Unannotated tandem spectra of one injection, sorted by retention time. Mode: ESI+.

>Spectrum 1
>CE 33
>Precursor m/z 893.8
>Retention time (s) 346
# mass,abundance
539.4,1000
540.4,274
615.4,89

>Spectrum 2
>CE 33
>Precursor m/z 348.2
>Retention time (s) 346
# mass,abundance
330.7,122
331.3,1000

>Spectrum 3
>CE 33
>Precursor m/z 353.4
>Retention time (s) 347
# mass,abundance
216.8,756
264.6,299
283.1,219
302.2,143
307.2,367
320.1,272
321.3,130
334.6,1000
335.5,562
337.4,386

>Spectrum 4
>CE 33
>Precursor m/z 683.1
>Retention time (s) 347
# mass,abundance
413.2,596
519.6,193
547.0,184
647.1,183
649.7,221
650.7,214
651.8,168
664.8,1000
665.7,796
667.7,397

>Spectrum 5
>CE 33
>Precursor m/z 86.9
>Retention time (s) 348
# mass,abundance
54.9,1
69.0,1
86.8,1000

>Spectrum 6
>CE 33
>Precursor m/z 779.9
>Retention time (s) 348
# mass,abundance
497.5,885
498.5,233
521.5,1000
522.5,327
523.5,268
524.4,57

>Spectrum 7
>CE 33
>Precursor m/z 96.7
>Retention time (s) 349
# mass,abundance
95.9,1000
97.0,158

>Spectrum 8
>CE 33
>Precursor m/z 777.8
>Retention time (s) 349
# mass,abundance
497.5,486
498.5,116
521.5,1000
522.6,199
595.5,41
719.6,119

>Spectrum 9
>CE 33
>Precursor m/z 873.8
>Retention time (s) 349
# mass,abundance
533.4,357
534.5,142
592.7,151
593.5,1000
594.5,383
595.5,72

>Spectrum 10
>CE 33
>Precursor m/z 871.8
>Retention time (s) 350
# mass,abundance
533.5,443
534.5,130
592.7,169
593.6,1000
594.5,293

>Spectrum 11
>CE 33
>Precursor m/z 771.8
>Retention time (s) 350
# mass,abundance
493.4,1000
494.6,207
519.5,420
520.4,99

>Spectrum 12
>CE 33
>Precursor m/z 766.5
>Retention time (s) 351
# mass,abundance
482.5,563
483.3,201
510.5,130
569.6,138
584.7,249
587.1,196
587.8,1000
602.6,246
746.8,202
747.6,137

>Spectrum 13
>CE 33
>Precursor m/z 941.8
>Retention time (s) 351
# mass,abundance
497.6,74
523.6,72
659.6,999
660.7,244
685.6,1000
686.6,273
779.7,126
780.7,48

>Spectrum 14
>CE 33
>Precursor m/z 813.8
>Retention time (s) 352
# mass,abundance
519.5,1000
520.5,235
535.4,654
536.6,170

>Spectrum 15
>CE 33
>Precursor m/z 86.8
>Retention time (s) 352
# mass,abundance
86.0,62
86.9,1000

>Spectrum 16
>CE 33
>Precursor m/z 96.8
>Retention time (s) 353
# mass,abundance
95.9,1000
96.9,178

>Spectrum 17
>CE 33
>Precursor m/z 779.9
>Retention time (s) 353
# mass,abundance
497.5,1000
498.5,227
523.5,737
524.5,196
719.6,92
742.9,42

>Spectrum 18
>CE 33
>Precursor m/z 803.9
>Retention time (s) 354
# mass,abundance
521.5,1000
522.6,256
523.5,917
524.4,213
745.8,55

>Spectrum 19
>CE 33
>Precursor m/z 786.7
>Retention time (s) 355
# mass,abundance
491.6,166
492.5,58
507.4,1000
508.4,217
509.5,41
519.5,543
520.5,82
535.4,79

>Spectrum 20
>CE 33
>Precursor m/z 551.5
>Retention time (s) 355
# mass,abundance
175.2,176
209.1,239
223.1,140
265.3,170
345.3,315
359.4,147
411.5,228
429.6,330
495.5,405
533.6,1000

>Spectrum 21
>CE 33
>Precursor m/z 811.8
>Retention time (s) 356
# mass,abundance
315.3,48
519.5,1000
520.6,240
533.4,812
534.5,179

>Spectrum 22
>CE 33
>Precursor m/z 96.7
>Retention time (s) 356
# mass,abundance
69.0,5
96.9,1000

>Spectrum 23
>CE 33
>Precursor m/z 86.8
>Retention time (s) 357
# mass,abundance
86.1,90
87.0,1000

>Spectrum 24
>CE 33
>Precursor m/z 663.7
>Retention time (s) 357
# mass,abundance
495.4,100
551.5,610
552.6,74
607.4,1000
608.4,110

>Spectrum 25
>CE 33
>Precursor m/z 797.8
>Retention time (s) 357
# mass,abundance
519.5,1000
520.5,226

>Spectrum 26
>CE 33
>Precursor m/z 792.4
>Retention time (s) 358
# mass,abundance
335.5,75
495.6,159
496.6,167
497.5,81
511.3,112
512.4,169
535.6,107
536.6,93
595.6,169
613.6,1000

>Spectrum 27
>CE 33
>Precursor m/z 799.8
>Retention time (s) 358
# mass,abundance
519.5,622
520.5,1000
521.4,209

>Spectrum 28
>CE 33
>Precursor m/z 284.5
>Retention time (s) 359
# mass,abundance
87.9,826
101.9,1000
116.1,455
130.0,247
144.0,223
158.3,192
172.1,257
186.2,291
200.2,327
228.2,246

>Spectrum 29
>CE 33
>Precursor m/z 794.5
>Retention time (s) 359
# mass,abundance
335.5,90
595.7,138
596.7,101
613.6,1000
614.6,648
757.6,71

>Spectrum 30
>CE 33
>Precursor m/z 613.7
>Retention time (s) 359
# mass,abundance
335.5,91
337.4,118
503.6,200
521.6,397
522.6,117
539.6,209
540.7,79
543.6,80
595.7,1000
596.6,229

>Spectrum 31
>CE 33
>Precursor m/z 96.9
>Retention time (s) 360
# mass,abundance
95.9,1000
97.0,362

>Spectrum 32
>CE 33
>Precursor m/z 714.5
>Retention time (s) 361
# mass,abundance
534.5,213
696.6,1000

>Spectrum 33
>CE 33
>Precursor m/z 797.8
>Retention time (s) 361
# mass,abundance
519.5,1000
520.5,213

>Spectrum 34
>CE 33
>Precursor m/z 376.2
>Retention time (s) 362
# mass,abundance
359.2,1000

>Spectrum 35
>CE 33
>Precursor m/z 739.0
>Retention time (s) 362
# mass,abundance
482.5,671
483.4,1000
484.4,205
493.4,114
511.4,108
557.6,411
575.8,375
576.8,70
719.7,466
720.8,120

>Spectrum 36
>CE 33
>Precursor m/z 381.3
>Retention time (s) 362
# mass,abundance
196.2,105
228.2,545
252.4,76
301.2,113
324.0,144
335.2,423
349.4,614
363.2,1000

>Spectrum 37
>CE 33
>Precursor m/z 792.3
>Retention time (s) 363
# mass,abundance
493.7,87
495.5,185
496.3,113
507.6,84
521.2,105
537.0,112
537.6,178
613.7,1000
757.6,91
773.5,84

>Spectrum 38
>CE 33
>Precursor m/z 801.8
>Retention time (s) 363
# mass,abundance
521.4,1000
522.4,242

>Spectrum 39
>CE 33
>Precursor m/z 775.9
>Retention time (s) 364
# mass,abundance
497.5,354
498.6,77
519.5,1000
520.5,208

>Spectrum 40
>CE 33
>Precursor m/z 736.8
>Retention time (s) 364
# mass,abundance
482.5,1000
483.5,251
492.5,93
510.3,148
556.7,305
557.6,78
574.7,228
575.7,82
718.7,282
719.9,96

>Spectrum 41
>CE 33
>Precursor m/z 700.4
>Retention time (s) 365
# mass,abundance
429.4,76
683.4,1000

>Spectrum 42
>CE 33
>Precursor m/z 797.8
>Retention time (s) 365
# mass,abundance
519.5,1000
520.5,211
599.5,51
617.7,246
618.8,84

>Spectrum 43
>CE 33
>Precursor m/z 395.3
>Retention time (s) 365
# mass,abundance
153.0,1000
264.2,42
264.9,286

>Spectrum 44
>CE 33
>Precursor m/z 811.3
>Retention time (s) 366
# mass,abundance
417.5,1000

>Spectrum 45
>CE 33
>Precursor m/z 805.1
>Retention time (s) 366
# mass,abundance
497.5,51
519.4,454
520.4,860
521.4,1000
522.4,398
523.5,959
524.4,648
525.5,676
526.6,114
549.6,77

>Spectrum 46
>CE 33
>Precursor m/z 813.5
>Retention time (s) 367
# mass,abundance
417.4,1000
418.5,263

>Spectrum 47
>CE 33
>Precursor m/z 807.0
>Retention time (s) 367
# mass,abundance
497.7,614
521.6,298
522.5,634
523.6,676
524.7,794
525.6,1000
549.5,556
551.5,347
747.7,282
788.7,306

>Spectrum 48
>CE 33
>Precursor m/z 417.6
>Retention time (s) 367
# mass,abundance
175.1,61
305.3,1000
306.3,108

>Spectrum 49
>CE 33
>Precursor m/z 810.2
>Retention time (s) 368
# mass,abundance
262.2,582
498.6,798
551.6,684
552.6,899
553.6,492
628.8,996
629.7,469
749.0,503
776.4,1000
777.8,438

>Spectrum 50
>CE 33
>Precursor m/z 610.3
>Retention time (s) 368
# mass,abundance
267.2,142
313.5,470
314.5,116
335.5,328
336.4,161
355.2,1000
573.7,280
574.7,252
591.5,664
592.5,478

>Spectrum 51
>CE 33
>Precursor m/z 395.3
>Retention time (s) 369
# mass,abundance
152.1,45
152.9,1000
264.2,52
264.9,265

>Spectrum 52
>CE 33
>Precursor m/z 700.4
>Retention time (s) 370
# mass,abundance
357.4,161
429.3,313
430.4,41
680.8,142
681.6,217
682.8,250
683.6,1000

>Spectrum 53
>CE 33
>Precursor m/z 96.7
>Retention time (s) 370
# mass,abundance
95.9,1000
97.0,541

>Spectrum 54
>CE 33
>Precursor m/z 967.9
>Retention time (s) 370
# mass,abundance
521.5,69
525.5,44
681.6,452
682.7,255
683.7,1000
684.7,258
687.6,584
688.6,193
805.8,86

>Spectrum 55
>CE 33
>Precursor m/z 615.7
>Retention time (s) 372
# mass,abundance
303.3,184
313.3,342
335.4,213
337.4,372
338.5,80
341.5,115
357.4,216
358.4,280
359.4,1000
360.5,187

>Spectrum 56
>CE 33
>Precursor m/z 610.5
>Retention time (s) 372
# mass,abundance
313.3,1000
314.4,77
335.3,107
336.3,95
337.3,561
574.8,203
575.7,613
591.5,171
592.6,358
593.6,201

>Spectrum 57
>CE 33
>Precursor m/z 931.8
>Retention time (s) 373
# mass,abundance
491.4,74
653.4,1000
654.5,255
681.5,445
682.6,133
769.7,79

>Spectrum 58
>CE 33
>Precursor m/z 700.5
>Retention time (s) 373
# mass,abundance
357.4,73
429.3,108
683.4,1000

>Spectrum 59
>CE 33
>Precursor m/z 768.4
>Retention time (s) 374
# mass,abundance
335.4,43
337.3,67
463.4,45
571.6,276
589.6,1000
733.7,59

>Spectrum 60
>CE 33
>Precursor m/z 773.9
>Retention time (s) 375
# mass,abundance
493.4,1000
494.5,189
495.4,318
496.4,64
519.6,430
520.6,139
521.5,398
522.6,98

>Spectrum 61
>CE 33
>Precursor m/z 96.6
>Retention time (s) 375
# mass,abundance
95.8,1000
96.9,523

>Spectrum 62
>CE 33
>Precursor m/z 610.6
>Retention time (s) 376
# mass,abundance
263.3,90
313.3,1000
331.2,43
337.4,636
355.2,186
356.3,44
575.6,742
592.7,87
593.6,173

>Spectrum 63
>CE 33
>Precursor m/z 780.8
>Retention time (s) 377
# mass,abundance
501.6,487
502.7,856
507.6,1000
508.9,433
520.5,484
521.6,544
747.2,494
761.3,613
762.6,855
763.4,615

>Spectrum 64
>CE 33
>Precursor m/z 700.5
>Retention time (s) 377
# mass,abundance
429.4,74
681.5,138
682.8,90
683.4,1000

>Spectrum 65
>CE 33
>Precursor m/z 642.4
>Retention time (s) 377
# mass,abundance
339.4,42
342.4,54
605.7,82
607.0,140
607.8,1000
609.8,43
621.3,139
622.7,76
623.5,60
624.8,106

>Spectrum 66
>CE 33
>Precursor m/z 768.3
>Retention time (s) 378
# mass,abundance
311.3,58
335.5,131
491.6,56
571.7,250
589.7,1000
733.7,46

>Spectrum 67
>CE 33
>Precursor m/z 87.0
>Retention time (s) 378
# mass,abundance
54.9,1
57.0,1
68.9,2
86.8,1000

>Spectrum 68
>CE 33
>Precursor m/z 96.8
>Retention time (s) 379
# mass,abundance
95.8,1000
96.8,990

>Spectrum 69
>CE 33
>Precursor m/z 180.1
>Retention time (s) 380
# mass,abundance
131.9,100
133.0,496
134.0,522
134.9,119
147.1,53
147.9,158
151.0,49
161.0,72
162.0,163
162.9,1000

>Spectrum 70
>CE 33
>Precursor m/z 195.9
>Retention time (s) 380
# mass,abundance
162.9,107
163.9,1000
177.1,56

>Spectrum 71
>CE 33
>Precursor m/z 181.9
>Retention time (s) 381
# mass,abundance
133.0,204
134.1,401
135.1,171
149.1,222
149.9,1000
163.0,103
164.0,59
167.8,216

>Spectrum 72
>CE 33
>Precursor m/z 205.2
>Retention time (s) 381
# mass,abundance
148.9,61
169.2,96
170.0,237
186.1,523
187.1,1000
188.0,49

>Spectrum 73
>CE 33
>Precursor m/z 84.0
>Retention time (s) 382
# mass,abundance
83.9,1000

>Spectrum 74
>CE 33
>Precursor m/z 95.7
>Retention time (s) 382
# mass,abundance
94.9,712
96.0,1000

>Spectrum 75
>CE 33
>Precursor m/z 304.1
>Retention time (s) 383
# mass,abundance
199.1,190
285.8,58
286.9,1000

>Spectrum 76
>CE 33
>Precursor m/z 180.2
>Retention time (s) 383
# mass,abundance
131.9,142
132.9,779
134.0,739
135.0,181
148.0,124
151.0,46
160.9,77
162.1,202
163.0,1000

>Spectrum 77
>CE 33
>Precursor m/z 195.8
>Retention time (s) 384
# mass,abundance
163.9,1000
181.6,49

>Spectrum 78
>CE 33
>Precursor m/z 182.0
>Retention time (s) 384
# mass,abundance
133.1,476
134.1,890
135.1,377
136.1,64
149.1,154
150.0,1000
163.1,118
164.1,93
165.1,43
167.7,227

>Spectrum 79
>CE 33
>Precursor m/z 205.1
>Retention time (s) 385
# mass,abundance
149.0,69
169.0,84
170.0,254
186.1,645
187.1,1000
188.0,52

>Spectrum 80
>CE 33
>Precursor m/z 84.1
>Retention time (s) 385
# mass,abundance
83.9,1000

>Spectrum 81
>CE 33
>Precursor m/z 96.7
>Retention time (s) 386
# mass,abundance
69.1,6
96.9,1000

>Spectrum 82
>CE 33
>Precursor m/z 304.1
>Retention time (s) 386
# mass,abundance
199.0,208
286.2,183
286.9,1000

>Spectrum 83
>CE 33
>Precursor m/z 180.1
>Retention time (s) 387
# mass,abundance
132.1,178
133.0,668
134.0,524
135.2,187
146.8,41
147.9,73
151.0,53
160.9,76
162.1,170
163.1,1000

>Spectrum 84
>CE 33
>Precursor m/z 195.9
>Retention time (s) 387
# mass,abundance
163.1,49
164.0,1000
181.7,43

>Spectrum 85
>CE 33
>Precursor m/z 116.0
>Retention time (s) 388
# mass,abundance
83.1,70
84.0,1000
86.9,41
96.9,122
116.0,844

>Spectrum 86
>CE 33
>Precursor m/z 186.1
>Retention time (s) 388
# mass,abundance
110.1,193
139.1,112
151.1,56
153.2,251
153.9,1000
157.0,135
167.0,481
168.1,492
169.0,562
172.0,147

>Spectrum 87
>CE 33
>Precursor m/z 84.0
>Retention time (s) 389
# mass,abundance
83.1,19
84.0,1000

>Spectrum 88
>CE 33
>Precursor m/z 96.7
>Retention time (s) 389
# mass,abundance
95.8,545
96.9,1000

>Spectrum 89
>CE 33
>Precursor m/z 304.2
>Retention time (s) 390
# mass,abundance
199.0,160
286.0,114
286.9,1000

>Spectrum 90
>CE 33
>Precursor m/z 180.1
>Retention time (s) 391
# mass,abundance
132.1,180
133.1,796
134.1,656
135.0,156
146.9,42
147.9,62
151.0,56
160.9,96
162.2,175
163.0,1000

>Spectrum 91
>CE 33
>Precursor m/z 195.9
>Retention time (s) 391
# mass,abundance
163.2,61
163.9,1000
181.7,53

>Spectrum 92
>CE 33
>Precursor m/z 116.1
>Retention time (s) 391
# mass,abundance
83.8,1000
97.0,98
116.0,862

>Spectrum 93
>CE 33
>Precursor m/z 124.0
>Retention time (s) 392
# mass,abundance
67.9,62
106.2,54
106.9,1000
123.9,632

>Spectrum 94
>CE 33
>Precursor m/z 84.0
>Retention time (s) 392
# mass,abundance
83.8,1000

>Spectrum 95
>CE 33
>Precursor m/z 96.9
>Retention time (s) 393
# mass,abundance
96.0,532
96.8,1000

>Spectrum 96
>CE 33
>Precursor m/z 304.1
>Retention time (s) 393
# mass,abundance
199.2,205
286.2,116
286.9,1000

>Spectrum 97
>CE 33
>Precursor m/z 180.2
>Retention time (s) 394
# mass,abundance
132.2,153
133.1,890
134.0,867
135.1,200
148.0,45
151.1,46
161.0,82
162.2,211
163.1,1000

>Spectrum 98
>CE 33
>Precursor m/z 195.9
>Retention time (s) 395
# mass,abundance
163.9,1000

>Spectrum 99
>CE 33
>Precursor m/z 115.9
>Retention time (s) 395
# mass,abundance
82.9,53
83.9,1000
86.9,47
96.9,102
116.0,839

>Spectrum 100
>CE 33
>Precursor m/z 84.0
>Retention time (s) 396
# mass,abundance
83.9,1000

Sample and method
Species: Nicotiana tabacum
Material: leaf
Method: LC-MS positive ion mode, Thermo LTQ
Strain: White Burley
Study: M-CMV infected Nicotiana tabacum
